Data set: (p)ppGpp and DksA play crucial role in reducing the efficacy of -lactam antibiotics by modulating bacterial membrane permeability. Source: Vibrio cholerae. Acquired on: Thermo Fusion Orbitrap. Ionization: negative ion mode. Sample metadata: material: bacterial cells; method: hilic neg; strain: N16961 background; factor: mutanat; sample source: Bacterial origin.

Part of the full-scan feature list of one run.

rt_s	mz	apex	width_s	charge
489	290.861	6.8e3	106	-
490	157.123	3.0e4	67	-
490	352.862	2.2e4	395	-
490	194.947	1.9e4	142	-
490	473.218	1.9e4	221	-
490	310.851	1.2e4	152	-
492	89.024	5.5e4	11	-
492	230.840	1.0e4	55	-
492	128.959	6.7e3	53	-
492	584.793	5.2e3	83	-
492	420.251	5.1e3	16	-
494	474.883	1.1e4	337	-
494	191.020	8.9e3	83	-
494	221.067	6.6e3	149	-
494	490.774	5.9e3	140	-
494	180.088	5.8e3	261	-
494	127.076	5.6e3	275	-
494	336.894	4.9e3	73	-
496	134.047	3.5e4	30	-
497	428.792	7.8e3	140	-
497	114.056	6.9e3	159	-
497	312.849	5.9e3	96	-
497	608.838	5.2e3	46	-
497	96.960	5.1e3	58	-
499	510.860	6.1e3	81	-
501	151.061	1.1e4	195	-
501	376.945	8.7e3	94	-
501	135.031	6.1e3	23	-
501	384.784	5.6e3	46	-
501	85.029	5.5e3	71	-
501	382.886	5.3e3	78	-
503	550.814	8.5e3	58	-
503	416.841	6.2e3	154	-
504	131.082	1.3e4	23	-
504	408.828	9.2e3	228	-
504	169.875	7.1e3	190	-
504	320.747	5.5e3	145	-
504	72.993	5.1e3	74	-
504	224.790	4.8e3	81	-
506	112.023	8.7e3	83	-
506	388.838	7.4e3	85	-
506	442.826	7.2e3	198	-
508	134.865	6.5e3	149	-
508	326.188	5.8e3	78	-
508	242.985	5.7e3	60	-
510	178.843	1.5e4	170	-
512	134.047	3.2e4	23	-
512	243.075	1.8e4	12	-
512	227.101	8.6e3	12	-
512	219.031	8.5e3	14	-
512	452.836	8.0e3	69	-
512	80.917	6.1e3	225	-
512	246.050	5.2e3	12	-
513	622.749	5.1e3	64	-
513	108.021	5.0e3	46	-
515	232.976	9.7e3	135	-
515	624.746	5.3e3	43	-
515	86.025	5.0e3	64	-
517	247.170	1.9e4	388	-
517	178.840	1.0e4	218	-
517	154.928	5.3e3	25	-
517	662.767	5.0e3	57	-
519	173.104	3.3e4	12	-
519	176.843	1.5e4	310	-
519	482.761	5.8e3	25	-
520	134.944	6.0e3	117	-
520	157.052	5.5e3	34	-
522	106.041	1.9e4	128	-
524	450.839	1.3e4	422	-
524	344.849	9.5e3	241	-
527	170.902	1.2e4	168	-
529	384.784	6.0e3	83	-
529	604.783	5.7e3	48	-
529	406.949	5.5e3	71	-
529	118.952	4.8e3	27	-
531	330.880	1.1e4	120	-
531	670.838	5.2e3	105	-
533	502.790	6.0e3	128	-
533	134.036	6.0e3	43	-
533	272.913	5.8e3	183	-
533	240.798	5.6e3	266	-
533	386.782	5.1e3	35	-
535	404.812	7.0e3	89	-
535	387.276	6.6e3	234	-
536	378.904	6.2e3	112	-
536	648.791	5.6e3	69	-
538	468.868	6.3e3	108	-
538	514.819	6.2e3	58	-
538	492.772	5.8e3	11	-
538	135.895	5.1e3	135	-
538	211.134	5.0e3	69	-
540	143.071	3.5e4	103	1
542	157.994	5.4e4	73	-
543	115.040	4.1e4	128	-
543	158.970	3.3e4	96	-
543	270.216	6.0e3	232	-
545	223.082	7.1e3	35	-
545	482.761	6.3e3	32	-
547	279.233	6.5e3	105	-
549	98.967	5.4e4	30	-
